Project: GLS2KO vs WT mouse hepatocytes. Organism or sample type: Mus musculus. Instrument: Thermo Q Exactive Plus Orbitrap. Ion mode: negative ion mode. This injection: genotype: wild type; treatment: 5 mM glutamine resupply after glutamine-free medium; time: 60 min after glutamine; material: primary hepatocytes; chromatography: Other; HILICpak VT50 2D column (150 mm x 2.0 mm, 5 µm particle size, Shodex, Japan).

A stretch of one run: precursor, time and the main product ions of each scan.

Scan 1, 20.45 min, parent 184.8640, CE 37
# Top [> 50 %]
126.9054
# High [20–50 %]
184.8642
# Low [≤ 5 %]
61.3776 72.3652 72.6937 72.6972 86.6167 89.5006 125.0112

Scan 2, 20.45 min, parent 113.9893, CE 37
# Top [> 50 %]
63.5677 99.0182 101.7210

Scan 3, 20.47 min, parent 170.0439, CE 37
# Top [> 50 %]
102.0564
# Mid [5–20 %]
90.2821 156.6286

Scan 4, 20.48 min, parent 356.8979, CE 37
# Top [> 50 %]
126.9055
# Mid [5–20 %]
71.7125
# Low [≤ 5 %]
55.2466 84.7356 94.7234 273.6862

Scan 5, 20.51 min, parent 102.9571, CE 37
# Top [> 50 %]
59.0139
# Mid [5–20 %]
52.1977 57.5293 72.3015

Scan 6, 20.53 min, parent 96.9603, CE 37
# Top [> 50 %]
96.9602
# High [20–50 %]
72.1241
# Mid [5–20 %]
51.7956 92.4053

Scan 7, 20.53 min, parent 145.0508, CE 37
# Top [> 50 %]
53.1958 54.8168 56.3732 85.9897 92.8211

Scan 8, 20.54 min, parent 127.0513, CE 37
# Top [> 50 %]
126.9053

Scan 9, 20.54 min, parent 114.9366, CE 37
# Top [> 50 %]
114.9365
# Mid [5–20 %]
53.2175 58.3245 58.4948 63.1992 72.5677 72.5711 73.5424 97.1182 100.1639

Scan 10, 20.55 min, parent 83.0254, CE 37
# Top [> 50 %]
83.0254
# Mid [5–20 %]
65.4742 69.8845 71.1789 72.4256 75.1151

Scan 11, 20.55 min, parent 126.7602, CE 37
# Top [> 50 %]
126.9054

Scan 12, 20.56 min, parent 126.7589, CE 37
# Top [> 50 %]
126.9054
# Low [≤ 5 %]
127.0516

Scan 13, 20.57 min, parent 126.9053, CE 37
# Top [> 50 %]
126.9054

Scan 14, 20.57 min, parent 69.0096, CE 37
# Top [> 50 %]
69.0095
# High [20–50 %]
58.1066

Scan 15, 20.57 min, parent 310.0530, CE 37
# Top [> 50 %]
102.0563 174.0779
# High [20–50 %]
67.0675 170.0439

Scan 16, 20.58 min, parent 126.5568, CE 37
# Top [> 50 %]
126.9053
# Low [≤ 5 %]
127.0496

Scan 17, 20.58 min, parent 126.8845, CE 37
# Top [> 50 %]
126.9054
# Low [≤ 5 %]
127.0500

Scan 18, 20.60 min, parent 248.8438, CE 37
# Top [> 50 %]
98.9493
# Mid [5–20 %]
112.9860 126.9055 248.8441

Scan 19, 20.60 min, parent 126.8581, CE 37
# Top [> 50 %]
126.9054
# Low [≤ 5 %]
127.0488

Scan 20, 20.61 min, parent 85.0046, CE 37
# Top [> 50 %]
85.0046
# Mid [5–20 %]
66.4158 73.3524 83.1692

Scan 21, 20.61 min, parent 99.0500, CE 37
# Top [> 50 %]
82.9544
# Mid [5–20 %]
99.0486

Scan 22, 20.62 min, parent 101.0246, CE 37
# Top [> 50 %]
84.9514

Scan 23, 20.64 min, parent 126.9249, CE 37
# Top [> 50 %]
126.9053
# Low [≤ 5 %]
127.0516

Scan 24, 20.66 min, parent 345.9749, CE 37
# Top [> 50 %]
100.9462
# High [20–50 %]
75.9431 102.9006 131.9887 183.1698 244.0412

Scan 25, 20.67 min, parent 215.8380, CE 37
# Top [> 50 %]
215.8385
# High [20–50 %]
126.9054
# Low [≤ 5 %]
57.0497 148.1895 201.0904

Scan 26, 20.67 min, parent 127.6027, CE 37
# Top [> 50 %]
53.4258 82.3606 97.7932 103.7657

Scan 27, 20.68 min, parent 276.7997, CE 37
# Top [> 50 %]
126.9053 276.8001

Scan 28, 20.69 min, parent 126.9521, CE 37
# Top [> 50 %]
126.9054

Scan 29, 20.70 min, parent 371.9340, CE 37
# Top [> 50 %]
126.9053

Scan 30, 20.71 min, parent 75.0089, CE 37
# Top [> 50 %]
75.0090
# Mid [5–20 %]
72.9933

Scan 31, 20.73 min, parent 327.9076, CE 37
# Top [> 50 %]
126.9054

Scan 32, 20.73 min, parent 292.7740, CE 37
# Top [> 50 %]
126.9054
# High [20–50 %]
292.7739
# Low [≤ 5 %]
71.6952

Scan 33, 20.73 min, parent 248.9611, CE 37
# Top [> 50 %]
98.9493
# Mid [5–20 %]
112.9862 126.9055

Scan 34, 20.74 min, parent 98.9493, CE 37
# Top [> 50 %]
98.9492
# Low [≤ 5 %]
82.9543

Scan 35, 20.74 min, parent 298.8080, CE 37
# Top [> 50 %]
126.9055
# High [20–50 %]
51.4395 64.9295 108.2326 147.8903

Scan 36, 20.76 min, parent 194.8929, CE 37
# Top [> 50 %]
126.9054
# Low [≤ 5 %]
194.8929

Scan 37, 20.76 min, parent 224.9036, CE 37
# Top [> 50 %]
126.9054
# Low [≤ 5 %]
224.9027

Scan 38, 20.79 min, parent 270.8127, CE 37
# Top [> 50 %]
126.9054
# Mid [5–20 %]
71.0217

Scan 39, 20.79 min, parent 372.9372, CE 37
# Top [> 50 %]
126.9053
# Low [≤ 5 %]
60.5345 133.5872 185.7669 186.1609 354.9997

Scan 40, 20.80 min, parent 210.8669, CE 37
# Top [> 50 %]
126.9054
# Mid [5–20 %]
71.5886
# Low [≤ 5 %]
50.2610 52.2790 54.6360 59.5265 59.6086 61.3068 61.9883 62.4170 71.5924 75.4392 87.7324 162.0000

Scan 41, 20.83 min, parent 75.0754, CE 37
# Top [> 50 %]
72.9933
# Mid [5–20 %]
75.0746

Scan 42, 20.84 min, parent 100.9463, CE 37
# Top [> 50 %]
100.9462
# Low [≤ 5 %]
84.9513

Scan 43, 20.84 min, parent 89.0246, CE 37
# Top [> 50 %]
64.7383 65.7819 72.3863 76.9789 84.3034 89.0249

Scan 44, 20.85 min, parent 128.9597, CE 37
# Top [> 50 %]
66.5006 107.2945

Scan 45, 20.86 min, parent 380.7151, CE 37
# Top [> 50 %]
126.9054
# Mid [5–20 %]
380.7156

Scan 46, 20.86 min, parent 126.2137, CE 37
# Top [> 50 %]
83.7960 94.1385 118.5037 126.2135

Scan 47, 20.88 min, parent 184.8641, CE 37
# Top [> 50 %]
126.9052
# High [20–50 %]
184.8637
# Mid [5–20 %]
71.2068 71.2108
# Low [≤ 5 %]
82.7103 131.4027 155.3295

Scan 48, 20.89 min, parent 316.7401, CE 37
# Top [> 50 %]
112.9860 316.7409
# Mid [5–20 %]
126.9052 287.0394

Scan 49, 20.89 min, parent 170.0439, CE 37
# Top [> 50 %]
102.0566
# High [20–50 %]
71.0833
# Mid [5–20 %]
53.9503 77.9130 93.9231 95.0297

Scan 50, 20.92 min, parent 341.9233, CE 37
# Top [> 50 %]
126.9053
# High [20–50 %]
71.2306
# Low [≤ 5 %]
88.0958 92.7430 97.3898 131.1992 199.8472

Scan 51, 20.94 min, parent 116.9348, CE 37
# Top [> 50 %]
73.0299 116.9352
# Mid [5–20 %]
58.0308 87.9197

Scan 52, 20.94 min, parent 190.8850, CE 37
# Top [> 50 %]
190.8853
# High [20–50 %]
174.8902
# Mid [5–20 %]
98.2644 139.3935

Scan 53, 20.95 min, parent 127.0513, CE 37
# Top [> 50 %]
126.9054

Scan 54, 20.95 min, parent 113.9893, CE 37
# Top [> 50 %]
62.5878 72.5639 79.7550 102.5447

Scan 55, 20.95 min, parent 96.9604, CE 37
# Top [> 50 %]
96.9603
# Mid [5–20 %]
67.0982 78.9591 79.9577

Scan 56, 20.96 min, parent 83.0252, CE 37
# Top [> 50 %]
83.0253
# Mid [5–20 %]
56.1155 59.6723 72.6695 81.0741

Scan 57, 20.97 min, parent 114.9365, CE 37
# Top [> 50 %]
114.9366
# Mid [5–20 %]
51.1816 64.0506 71.0139 72.4629 72.5671 77.8383 103.6872

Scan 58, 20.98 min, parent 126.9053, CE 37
# Top [> 50 %]
126.9053

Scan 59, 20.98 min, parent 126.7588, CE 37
# Top [> 50 %]
126.9054
# Low [≤ 5 %]
127.0488

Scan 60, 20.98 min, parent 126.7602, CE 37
# Top [> 50 %]
126.9054
# Low [≤ 5 %]
127.0494

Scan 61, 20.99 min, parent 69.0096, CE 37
# Top [> 50 %]
53.7013 69.0096

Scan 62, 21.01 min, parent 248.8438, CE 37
# Top [> 50 %]
98.9493
# Mid [5–20 %]
112.9860 126.9053 248.8439
# Low [≤ 5 %]
70.9393

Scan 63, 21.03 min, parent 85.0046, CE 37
# Top [> 50 %]
85.0046
# High [20–50 %]
72.4246
# Mid [5–20 %]
54.2197 65.8984 82.7031
